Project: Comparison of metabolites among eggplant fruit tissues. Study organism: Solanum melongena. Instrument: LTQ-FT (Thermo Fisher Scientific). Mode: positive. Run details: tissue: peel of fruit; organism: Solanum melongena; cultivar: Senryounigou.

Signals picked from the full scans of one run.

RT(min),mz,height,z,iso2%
48.96,873.611,8.5e2,-,-
48.96,810.961,6.2e2,-,-
49.01,1133.710,1.3e3,-,-
49.01,687.496,1.2e3,-,-
49.01,625.250,4.6e2,-,-
49.06,561.830,7.1e2,-,-
49.06,559.353,5.8e2,-,-
49.16,1120.700,1.1e3,-,-
49.16,1494.470,8.3e2,-,-
49.20,840.547,1.2e3,-,-
49.20,1118.858,7.5e2,-,-
49.20,762.528,7.3e2,-,-
49.20,1081.611,6.9e2,-,-
49.20,551.331,5.3e2,-,-
49.25,540.613,2.7e3,-,-
49.25,1124.783,1.6e3,-,-
49.25,1119.650,7.8e2,-,-
49.25,1139.482,7.2e2,-,-
49.25,378.050,6.7e2,-,-
49.25,377.031,5.4e2,-,-
49.30,551.854,1.0e3,-,-
49.30,1140.527,5.7e2,-,-
49.30,1102.554,4.4e2,-,-
49.35,609.319,4.9e2,-,-
49.39,710.484,2.3e3,-,-
49.39,376.019,1.4e3,-,-
49.39,569.817,6.5e2,-,-
49.39,379.045,5.3e2,-,-
49.44,1125.604,5.5e2,-,-
49.44,435.775,5.5e2,-,-
49.49,280.263,1.8e3,-,-
49.49,951.568,1.2e3,-,-
49.49,732.563,1.0e3,-,-
49.49,733.566,7.9e2,-,-
49.54,968.594,1.7e3,-,-
49.54,379.031,6.3e2,-,-
49.59,716.524,9.0e2,-,-
49.59,1132.868,8.7e2,-,-
49.59,1133.660,8.0e2,-,-
49.59,391.277,5.2e2,-,-
49.59,559.854,4.5e2,-,-
49.64,1146.754,8.7e2,-,-
49.64,1125.561,7.8e2,-,-
49.64,1132.570,6.0e2,-,-
49.64,741.524,4.8e2,-,-
49.68,570.322,5.9e2,-,-
49.68,610.299,5.3e2,-,-
49.73,562.322,8.7e2,-,-
49.73,726.477,6.1e2,-,-
49.73,1102.607,6.0e2,-,-
49.73,188.018,5.5e2,-,-
49.73,1125.788,4.1e2,-,-
49.78,1124.594,1.5e3,-,-
49.78,376.019,1.4e3,-,-
49.78,378.051,5.2e2,-,-
49.88,379.046,4.9e2,-,-
49.93,1102.580,6.5e2,-,-
49.97,610.308,4.2e2,-,-
50.02,1123.594,1.8e3,-,-
50.02,559.352,8.2e2,-,-
50.02,724.491,8.1e2,-,-
50.02,1118.600,7.0e2,1,-
50.07,435.251,1.3e3,-,-
50.07,810.393,7.1e2,2,-
50.12,824.553,2.1e3,-,-
50.12,1102.623,6.8e2,-,-
50.17,392.288,8.0e2,-,-
50.17,824.505,5.0e2,-,-
50.17,379.032,4.8e2,-,-
50.17,435.781,4.1e2,-,-
50.22,1125.711,1.3e3,-,-
50.26,570.324,8.7e2,-,-
50.26,610.233,7.0e2,-,-
50.26,377.035,6.0e2,-,-
50.26,235.165,3.8e2,-,-
50.31,626.280,6.7e2,-,-
50.31,189.015,6.0e2,-,-
50.36,1123.861,4.7e2,-,-
50.41,707.465,9.8e2,-,-
50.41,717.526,6.8e2,-,-
50.41,1102.639,6.5e2,-,-
50.41,570.308,4.5e2,-,-
50.46,1119.696,2.3e3,-,-
50.51,709.448,7.0e2,-,-
50.51,721.480,6.8e2,-,-
50.51,709.514,4.7e2,-,-
50.56,236.184,2.1e3,-,-
50.56,872.554,8.3e2,-,-
50.56,236.177,3.2e2,-,-
50.61,540.616,1.0e3,-,-
50.66,1101.603,8.8e2,-,-
50.66,1141.572,8.1e2,-,-
50.70,1133.646,5.1e2,-,-
50.75,117.589,6.7e2,-,-
50.75,1119.553,5.9e2,-,-
50.75,235.189,3.5e2,-,-
50.80,570.827,8.5e2,-,-
50.80,1132.611,8.3e2,-,-
50.80,1103.755,7.8e2,-,-
50.85,796.594,1.6e3,-,-
50.85,1132.873,7.0e2,-,-
50.85,1119.603,6.2e2,-,-
50.90,1139.525,9.2e2,-,-
50.90,1140.491,5.6e2,-,-
50.90,709.466,4.9e2,-,-
50.95,1134.709,8.7e2,-,-
50.95,726.543,5.2e2,-,-
50.99,376.019,2.0e3,-,-
51.09,609.230,1.1e3,-,-
51.09,1126.708,8.2e2,-,-
51.09,796.572,6.3e2,-,-
51.09,235.168,6.0e2,-,-
51.09,378.006,5.1e2,-,-
51.09,236.179,4.9e2,-,-
51.14,1101.579,1.1e3,-,-
51.14,611.287,7.6e2,-,-
51.14,1140.530,6.7e2,-,-
51.19,700.535,1.2e3,-,-
51.19,762.530,1.1e3,-,-
51.19,304.634,8.4e2,-,-
51.19,378.009,6.3e2,-,-
51.19,810.350,4.3e2,-,-
51.24,379.038,3.9e3,1,46
51.24,378.016,2.5e3,1,-
51.24,380.023,1.4e3,-,-
51.24,872.552,1.1e3,-,-
51.24,188.017,9.4e2,-,-
51.24,699.596,8.4e2,-,-
51.24,510.356,8.1e2,-,-
51.28,726.507,4.1e3,1,-
51.28,1139.742,3.4e3,1,31
51.28,822.537,3.1e3,1,-
51.28,554.176,2.1e3,-,-
51.28,1124.740,2.1e3,1,-
51.28,380.037,1.5e3,1,83
51.28,1124.766,1.4e3,1,-
51.28,1120.697,1.2e3,-,-
51.28,885.555,1.2e3,-,-
51.28,609.242,1.1e3,-,-
51.28,685.449,1.1e3,-,-
51.28,569.827,9.2e2,2,-
51.28,562.322,8.8e2,-,-
51.28,376.054,8.2e2,-,-
51.28,1101.827,8.1e2,-,-
51.28,610.309,7.2e2,-,-
51.28,378.051,6.8e2,-,-
51.28,872.652,5.5e2,-,-
51.28,391.275,5.3e2,-,-
51.28,709.515,4.2e2,-,-
51.33,376.029,3.3e3,1,96
51.33,1103.721,2.4e3,-,-
51.33,716.524,2.0e3,-,-
51.33,1123.584,2.0e3,-,-
51.33,551.352,1.5e3,-,-
51.33,308.001,1.3e3,-,-
51.33,778.539,1.2e3,-,-
51.33,625.457,1.1e3,-,-
51.33,117.589,9.4e2,-,-
51.33,304.641,9.2e2,-,-
51.33,1132.652,8.9e2,-,-
51.33,569.835,8.4e2,-,-
51.33,188.018,8.1e2,-,-
51.33,610.260,7.7e2,-,-
51.33,872.478,7.7e2,-,-
51.33,704.522,7.4e2,-,-
51.33,435.776,7.2e2,-,-
51.33,811.376,6.7e2,-,-
51.33,726.526,6.5e2,-,-
51.33,810.327,6.3e2,-,-
51.33,873.610,6.2e2,-,-
51.33,391.294,4.6e2,-,-
51.37,1139.614,4.3e3,-,-
51.37,794.578,3.0e3,-,-
51.37,469.354,2.3e3,1,-
51.37,376.032,2.0e3,-,-
51.37,376.024,1.7e3,1,-
51.37,703.510,1.7e3,-,-
51.37,687.495,1.3e3,-,-
51.37,609.268,1.3e3,-,-
51.37,569.805,1.2e3,-,-
51.37,607.265,1.0e3,-,-
51.37,728.523,1.0e3,-,-
51.37,1141.617,9.5e2,-,-
51.37,569.817,8.9e2,-,-
51.37,1141.592,6.5e2,-,-
51.43,235.177,2.0e3,-,-
51.43,811.920,1.6e3,-,-
51.43,309.998,1.0e3,-,-
51.43,1118.598,8.8e2,-,-
51.43,1124.475,7.0e2,-,-
51.43,810.394,6.5e2,-,-
51.43,189.015,5.8e2,-,-
51.48,551.854,1.4e3,-,-
51.48,1139.484,8.6e2,1,-
51.48,871.652,7.8e2,-,-
51.48,573.488,6.4e2,-,-
51.52,540.947,1.9e3,-,-
51.52,795.582,1.4e3,-,-
51.52,377.044,1.1e3,-,-
51.52,794.534,7.9e2,-,-
51.57,1118.648,1.0e3,-,-
51.57,1118.857,1.0e3,-,-
51.62,376.013,5.1e2,-,-
51.67,610.234,4.5e2,-,-
51.67,378.057,3.9e2,-,-
51.72,778.556,5.1e2,-,-
51.72,379.031,4.8e2,-,-
51.77,615.474,5.0e2,-,-
51.82,615.499,2.1e3,1,-
51.82,551.352,1.4e3,-,-
51.82,117.589,7.1e2,-,-
51.82,709.500,5.5e2,-,-
51.82,377.032,4.7e2,-,-
51.82,436.283,4.4e2,-,-
51.86,378.039,2.8e3,-,-
51.86,236.184,2.4e3,-,-
51.86,1133.710,5.6e2,-,-
51.91,777.552,1.7e3,-,-
51.91,559.353,8.1e2,-,-
51.91,1147.761,7.6e2,-,-
51.91,570.308,5.7e2,-,-
51.91,1125.558,5.6e2,-,-
51.91,810.892,5.6e2,-,-
51.91,569.818,5.4e2,-,-
51.91,117.590,4.6e2,-,-
51.96,956.632,1.9e3,1,-
51.96,716.568,1.4e3,-,-
51.96,687.497,9.3e2,-,-
51.96,1102.538,8.6e2,-,-
51.96,1102.581,6.9e2,-,-
51.96,1132.656,6.0e2,-,-
51.96,1120.782,4.9e2,-,-
51.96,794.559,3.9e2,-,-
52.00,1121.731,8.4e2,-,-
52.00,378.051,6.1e2,-,-
52.00,235.192,4.1e2,-,-
52.05,391.284,2.2e3,-,-
52.05,599.409,1.2e3,-,-
52.05,707.464,5.3e2,-,-
52.10,1119.815,1.1e3,-,-
52.10,1124.782,9.3e2,-,-
52.15,1101.608,1.0e3,-,-
52.15,1119.852,5.7e2,-,-
52.20,1118.776,2.2e3,-,-
52.20,391.288,1.0e3,-,-
52.20,1139.524,6.2e2,-,-
52.20,561.838,5.4e2,-,-
52.20,377.034,4.9e2,-,-
52.25,1123.592,2.0e3,-,-
52.25,1123.775,1.4e3,-,-
52.25,1125.597,8.8e2,-,-
52.25,1123.901,7.3e2,-,-
52.25,380.012,3.3e2,-,-
52.29,1118.552,9.4e2,-,-
52.29,1104.708,9.0e2,-,-
52.29,117.589,6.5e2,-,-
52.29,810.962,5.5e2,-,-
52.34,1101.633,7.9e2,-,-
52.34,717.572,7.1e2,-,-
52.39,379.038,2.6e3,-,-
52.39,378.041,1.6e3,1,-
52.39,584.418,8.1e2,-,-
52.39,1126.713,6.1e2,-,-
52.44,378.044,1.1e3,-,-
52.44,382.029,9.6e2,-,-
52.44,810.392,6.0e2,-,-
52.44,376.063,5.1e2,-,-
52.49,378.016,1.6e3,-,-
52.49,309.998,7.7e2,-,-
52.49,378.050,6.3e2,-,-
52.49,188.018,4.7e2,-,-
52.49,189.015,4.1e2,-,-
52.54,379.030,6.4e2,-,-
52.54,1125.627,5.5e2,-,-
52.54,610.308,4.8e2,-,-
52.54,235.164,3.3e2,-,-
52.59,872.653,7.6e2,-,-
52.59,377.046,4.8e2,-,-
52.59,236.187,4.7e2,-,-
52.59,1132.829,4.7e2,-,-
52.59,609.242,4.5e2,-,-
52.64,960.663,1.7e3,1,-
52.64,435.801,6.2e2,-,-
52.69,873.557,8.2e2,-,-
52.69,435.788,7.9e2,-,-
52.69,569.806,5.7e2,-,-
52.69,236.180,5.5e2,-,-
52.69,235.189,4.8e2,-,-
52.69,377.032,4.6e2,-,-
52.69,190.013,3.4e2,-,-
52.73,872.528,1.8e3,1,-
52.73,824.552,1.0e3,-,-
52.73,1132.610,6.0e2,-,-
52.73,1124.438,4.4e2,-,-
52.78,1123.584,2.0e3,-,-
52.78,874.584,1.5e3,-,-
52.78,376.019,1.4e3,-,-
52.78,1120.696,8.0e2,-,-
52.78,1102.611,7.7e2,-,-
52.78,1103.648,5.0e2,-,-
52.78,561.789,4.3e2,-,-
52.83,1119.556,5.9e2,-,-
52.83,1103.757,5.4e2,-,-
52.88,378.016,1.4e3,-,-
52.88,1118.641,1.1e3,-,-
52.88,1118.651,9.8e2,1,-
52.88,811.920,7.9e2,-,-
52.88,1125.599,7.0e2,-,-
52.88,1123.864,5.2e2,-,-
52.88,1119.607,4.8e2,-,-
52.93,872.554,2.3e3,-,-
52.93,873.633,8.0e2,-,-
52.93,435.791,4.4e2,-,-
52.98,873.609,9.7e2,-,-
52.98,436.276,8.1e2,-,-
52.98,559.844,4.1e2,-,-
53.02,871.454,6.2e2,-,-
53.07,770.578,8.0e2,-,-
53.07,1121.640,6.7e2,-,-
53.07,236.176,4.3e2,-,-
53.12,872.604,2.5e3,-,-
53.12,728.524,7.2e2,-,-
53.12,561.842,5.9e2,-,-
53.12,685.481,5.5e2,-,-
53.17,871.525,3.4e3,-,-
53.17,435.781,9.9e2,-,-
53.17,699.596,7.7e2,-,-
53.17,711.495,6.7e2,-,-
53.17,1141.617,6.5e2,-,-
53.17,377.027,3.5e2,-,-
53.22,435.775,1.1e3,-,-
53.22,1124.868,4.9e2,-,-
53.22,1101.496,4.5e2,-,-
53.22,562.292,3.5e2,-,-
53.27,561.820,1.2e3,-,-
53.27,436.289,8.2e2,-,-
53.27,1139.478,5.2e2,-,-
53.27,1141.579,4.7e2,-,-
53.27,1119.629,4.1e2,-,-
53.32,378.016,1.2e3,-,-
53.32,873.557,6.9e2,-,-
53.32,379.031,4.9e2,-,-
53.32,236.181,3.6e2,-,-
53.37,1126.686,1.6e3,-,-
53.37,822.536,1.6e3,-,-
53.37,871.650,1.1e3,-,-
53.37,610.259,7.5e2,-,-
53.37,550.831,5.8e2,-,-
53.37,435.792,5.1e2,-,-
53.37,810.461,4.4e2,-,-
53.41,871.600,3.7e3,-,-
53.41,871.499,1.6e3,1,-
53.41,773.521,1.1e3,-,-
53.41,1104.710,7.3e2,-,-
53.41,1125.600,6.8e2,-,-
53.41,1125.783,6.4e2,-,-
53.41,391.287,6.1e2,-,-
53.46,378.051,5.6e2,-,-
53.46,435.802,4.8e2,-,-
53.46,1133.665,4.5e2,-,-
53.51,235.187,4.5e2,-,-
53.56,1120.755,6.9e2,-,-
53.56,188.017,6.4e2,-,-
53.61,378.016,1.2e3,-,-
53.61,808.557,1.1e3,-,-
53.70,1119.638,4.0e2,-,-
53.75,1102.641,5.4e2,-,-
53.75,1124.440,4.9e2,-,-
53.75,609.242,4.3e2,-,-
53.80,561.841,5.9e2,2,-
53.80,309.998,5.8e2,-,-
53.80,810.941,5.6e2,-,-
53.80,1141.746,5.4e2,-,-
53.80,435.792,5.0e2,-,-
53.80,810.874,4.6e2,-,-
53.80,1124.402,4.5e2,-,-
53.80,1118.577,4.4e2,-,-
53.85,873.530,7.5e2,-,-
53.85,610.260,5.3e2,-,-
53.85,377.044,2.9e2,-,-
53.90,1104.706,5.9e2,-,-
53.90,897.660,5.7e2,-,-
53.95,188.017,5.0e2,-,-
53.95,1132.614,4.6e2,-,-
53.99,1124.592,1.5e3,-,-
53.99,378.016,1.2e3,-,-
53.99,282.273,1.2e3,-,-
53.99,897.577,6.1e2,-,-
53.99,569.818,5.5e2,-,-
54.04,1102.715,2.8e3,-,-
54.04,283.281,1.5e3,-,-
54.04,1494.472,9.9e2,-,-
54.04,810.440,6.3e2,-,-
54.04,1123.866,5.9e2,-,-
54.04,871.432,5.5e2,-,-
54.04,1133.643,5.1e2,-,-
54.04,1133.662,4.8e2,-,-
54.08,898.631,2.3e3,-,-
54.08,694.496,1.5e3,-,-
54.08,1038.483,1.4e3,-,-
